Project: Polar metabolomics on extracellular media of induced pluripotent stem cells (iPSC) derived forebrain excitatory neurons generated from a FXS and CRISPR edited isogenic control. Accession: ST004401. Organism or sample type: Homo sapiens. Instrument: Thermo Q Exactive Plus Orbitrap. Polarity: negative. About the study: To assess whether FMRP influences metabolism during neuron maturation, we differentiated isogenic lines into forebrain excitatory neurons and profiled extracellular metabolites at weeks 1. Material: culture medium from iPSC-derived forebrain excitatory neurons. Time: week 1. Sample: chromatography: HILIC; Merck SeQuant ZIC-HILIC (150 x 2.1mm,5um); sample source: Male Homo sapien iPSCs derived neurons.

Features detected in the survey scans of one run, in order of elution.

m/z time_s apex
143.035 843 5.2e4
172.070 843 4.5e4
187.073 843 3.8e4
186.067 843 3.8e4
100.003 843 3.7e4
126.019 843 3.6e4
197.083 843 3.5e4
227.105 843 3.3e4
227.068 843 3.2e4
149.082 843 3.0e4
141.091 843 2.9e4
132.983 845 4.0e4
213.186 845 3.7e4
178.902 845 3.6e4
152.926 845 3.0e4
170.046 849 5.1e4
132.039 849 4.0e4
136.949 849 2.9e4
168.049 849 2.9e4
98.023 850 2.6e5
117.020 850 1.2e5
155.035 850 6.8e4
165.077 850 6.2e4
123.030 850 5.7e4
168.041 850 4.2e4
192.077 850 4.0e4
108.032 850 3.9e4
95.060 850 3.7e4
201.089 850 3.7e4
131.043 850 3.7e4
71.012 850 3.6e4
172.976 850 3.6e4
155.045 850 3.5e4
207.088 850 3.4e4
222.078 850 3.3e4
182.056 850 3.2e4
164.065 850 3.2e4
215.068 850 3.1e4
163.050 850 3.1e4
83.013 850 3.1e4
178.073 850 2.9e4
160.070 850 2.9e4
116.906 852 1.9e5
176.941 852 3.6e4
77.968 852 3.3e4
125.899 852 3.2e4
206.046 855 3.2e4
235.134 855 2.9e4
74.992 858 2.0e5
232.084 858 6.2e4
189.041 858 5.0e4
218.068 858 4.7e4
218.104 858 4.6e4
123.030 858 4.1e4
126.030 858 3.6e4
119.035 858 3.4e4
163.050 858 2.9e4
74.023 859 2.2e5
149.054 859 4.2e4
212.057 859 4.2e4
97.003 859 4.0e4
141.066 859 3.4e4
152.001 859 3.3e4
192.077 859 3.2e4
227.105 859 3.0e4
72.992 859 2.9e4
199.133 862 2.9e4
134.071 865 7.5e4
107.037 865 4.5e4
146.046 865 3.4e4
227.068 865 3.2e4
164.939 865 3.1e4
185.118 869 3.5e4
116.932 869 3.4e4
162.055 871 2.8e4
155.035 874 4.1e4
116.923 874 3.6e4
165.018 874 3.1e4
84.019 875 2.8e4
76.990 876 3.5e4
192.919 878 3.7e4
215.093 878 3.2e4
75.993 878 3.0e4
192.077 878 3.0e4
168.041 879 2.9e4
77.968 881 3.2e4
265.148 884 3.5e4
76.003 885 3.9e4
116.923 885 3.8e4
161.913 885 3.6e4
116.931 885 3.3e4
196.910 885 3.3e4
117.020 887 9.5e4
103.039 891 3.8e4
146.046 892 5.2e4
131.060 892 2.9e4
117.019 894 1.5e5
94.003 894 1.0e5
104.024 894 6.4e4
144.019 894 4.4e4
123.038 894 4.2e4
172.070 894 3.7e4
122.071 894 3.5e4
139.014 894 3.4e4
119.043 894 3.4e4
164.057 894 3.3e4
119.035 894 3.3e4
132.030 894 3.3e4
131.043 894 3.3e4
200.173 895 4.0e4
74.992 897 1.8e5
79.029 897 4.5e4
158.943 897 3.0e4
163.050 898 3.2e4
148.070 898 3.1e4
132.039 900 4.3e4
211.097 900 3.3e4
164.939 901 3.0e4
119.043 901 2.9e4
76.003 903 4.7e4
84.019 903 4.3e4
97.003 903 4.2e4
174.041 903 4.2e4
189.041 903 4.1e4
218.104 903 4.0e4
180.041 903 3.9e4
186.067 903 3.6e4
268.096 903 3.2e4
136.014 903 3.0e4
206.068 903 2.9e4
116.932 906 4.0e4
196.909 907 3.0e4
116.923 908 3.9e4
200.173 910 4.0e4
160.070 910 2.9e4
115.920 911 3.5e4
117.020 914 1.0e5
158.054 914 4.5e4
116.932 914 4.3e4
234.099 914 3.9e4
242.068 914 3.7e4
181.051 914 3.3e4
227.105 914 3.2e4
285.111 914 3.0e4
135.038 916 3.5e4
152.001 916 3.1e4
97.003 917 3.8e4
119.043 917 3.2e4
117.020 919 1.4e5
212.057 919 4.6e4
116.923 919 4.3e4
112.050 919 4.1e4
122.071 919 3.8e4
182.056 919 3.6e4
195.067 919 3.4e4
75.993 919 3.2e4
174.030 919 3.2e4
248.079 919 3.1e4
241.084 920 7.7e4
107.037 920 6.9e4
118.003 920 5.6e4
144.019 920 4.7e4
215.057 920 4.7e4
192.077 920 4.3e4
146.046 920 4.2e4
163.050 920 4.1e4
227.068 920 4.0e4
108.032 920 4.0e4
186.067 920 3.9e4
123.038 920 3.7e4
144.045 920 3.6e4
174.041 920 3.5e4
186.041 920 3.4e4
188.046 920 3.3e4
197.057 920 3.3e4
141.020 920 3.2e4
142.050 922 1.8e5
104.024 922 6.6e4
127.014 922 3.6e4
137.054 922 3.3e4
222.078 922 3.2e4
221.068 922 3.0e4
76.003 923 4.4e4
136.014 923 3.8e4
196.910 923 3.4e4
159.893 924 3.0e4
199.133 926 2.9e4
117.020 927 9.1e4
116.923 927 4.4e4
116.931 927 3.1e4
256.084 929 3.9e4
257.116 929 3.7e4
185.118 929 3.5e4
190.081 929 3.0e4
127.075 929 2.9e4
145.040 930 3.5e4
104.024 932 7.9e4
220.084 932 5.4e4
141.030 932 4.9e4
126.019 932 4.1e4
149.082 932 3.3e4
135.050 932 3.1e4
92.013 932 3.1e4
180.077 933 5.5e4
119.035 933 4.3e4
197.058 933 3.9e4
115.014 933 3.8e4
135.038 933 3.7e4
72.992 933 3.7e4
217.084 933 3.4e4
168.077 933 3.2e4
101.034 933 3.1e4
117.020 936 1.2e5
116.924 936 3.4e4
76.003 937 6.3e4
123.030 937 6.3e4
155.045 937 4.8e4
115.920 937 4.1e4
215.057 937 3.6e4
197.083 937 3.5e4
180.041 937 3.3e4
160.070 937 3.3e4
170.081 937 2.9e4
134.071 939 9.9e4
79.029 939 6.5e4
182.046 939 5.3e4
146.046 939 5.2e4
174.041 939 4.4e4
93.045 939 4.0e4
136.014 939 3.8e4
92.032 939 3.2e4
75.993 939 3.2e4
167.045 939 3.1e4
108.032 939 3.0e4
174.030 939 2.9e4
194.057 939 2.8e4
206.068 940 4.3e4
215.068 940 3.3e4
164.890 940 2.9e4
149.082 940 2.8e4
102.018 943 3.0e4
93.000 943 2.9e4
159.893 945 3.0e4
153.066 946 3.7e4
117.020 948 1.5e5
123.038 948 4.8e4
182.056 948 4.3e4
227.104 948 4.2e4
93.045 948 3.9e4
109.003 948 3.8e4
119.043 948 3.7e4
136.014 948 3.5e4
194.056 948 3.4e4
188.082 948 3.4e4
201.089 948 3.2e4
188.046 948 3.0e4
172.051 949 7.1e4
116.932 949 4.4e4
164.065 949 4.3e4
172.070 949 4.2e4
127.014 949 3.5e4
104.034 949 3.5e4
176.065 949 3.3e4
131.043 949 2.9e4
94.037 951 3.0e4
251.105 952 4.5e4
215.068 952 4.2e4
164.938 952 3.9e4
131.060 952 3.4e4
197.058 952 3.2e4
227.104 952 3.2e4
206.046 952 3.1e4
74.023 953 2.0e5
103.039 953 4.2e4
115.014 955 4.3e4
74.992 958 1.8e5
72.992 958 4.0e4
115.029 959 5.2e4
168.041 959 4.4e4
215.057 959 4.1e4
155.045 959 4.0e4
197.057 959 3.9e4
196.910 959 3.6e4
194.056 959 3.3e4
227.105 959 3.3e4
188.082 959 3.3e4
257.079 959 3.0e4
117.020 961 1.9e5
147.030 961 1.4e5
170.046 961 7.3e4
243.100 961 7.1e4
76.003 961 6.9e4
246.100 961 6.4e4
117.045 961 5.8e4
212.057 961 5.6e4
192.077 961 5.4e4
207.088 961 5.1e4
227.068 961 5.1e4
229.073 961 4.8e4
188.046 961 4.3e4
197.083 961 4.1e4
167.045 961 4.0e4
215.068 961 4.0e4
119.035 961 4.0e4
108.032 961 3.9e4
218.104 961 3.8e4
180.041 961 3.7e4
131.043 961 3.6e4
264.100 961 3.4e4
190.081 961 3.3e4
95.060 961 3.3e4
170.072 961 3.2e4
227.094 961 3.0e4
245.079 961 3.0e4
235.074 961 2.8e4
137.071 964 3.5e4
156.066 964 3.5e4
120.971 964 3.3e4
135.894 964 3.3e4
91.930 965 3.4e4
163.039 965 3.4e4
164.939 965 3.3e4
117.020 969 1.2e5
188.093 969 4.3e4
137.054 969 3.8e4
163.050 969 3.8e4
164.890 969 3.3e4
158.054 969 3.2e4
229.084 974 8.5e4
222.078 974 4.2e4
259.095 974 4.0e4
227.105 974 3.9e4
188.082 974 3.2e4
270.111 974 3.0e4
269.080 974 3.0e4
248.079 974 3.0e4
94.992 975 2.3e5
116.931 977 3.3e4
76.990 977 3.2e4
136.014 978 5.7e4
117.045 978 4.0e4
92.032 978 3.4e4
119.043 978 3.3e4
164.890 978 3.1e4
152.071 978 2.9e4
221.068 980 4.3e4
132.030 983 3.3e4
153.066 983 3.3e4
112.003 983 2.9e4
117.020 984 1.1e5
215.057 984 3.7e4
178.073 984 3.4e4
164.057 984 3.2e4
235.084 984 3.0e4
171.030 984 3.0e4
206.068 985 3.5e4
119.035 985 3.4e4
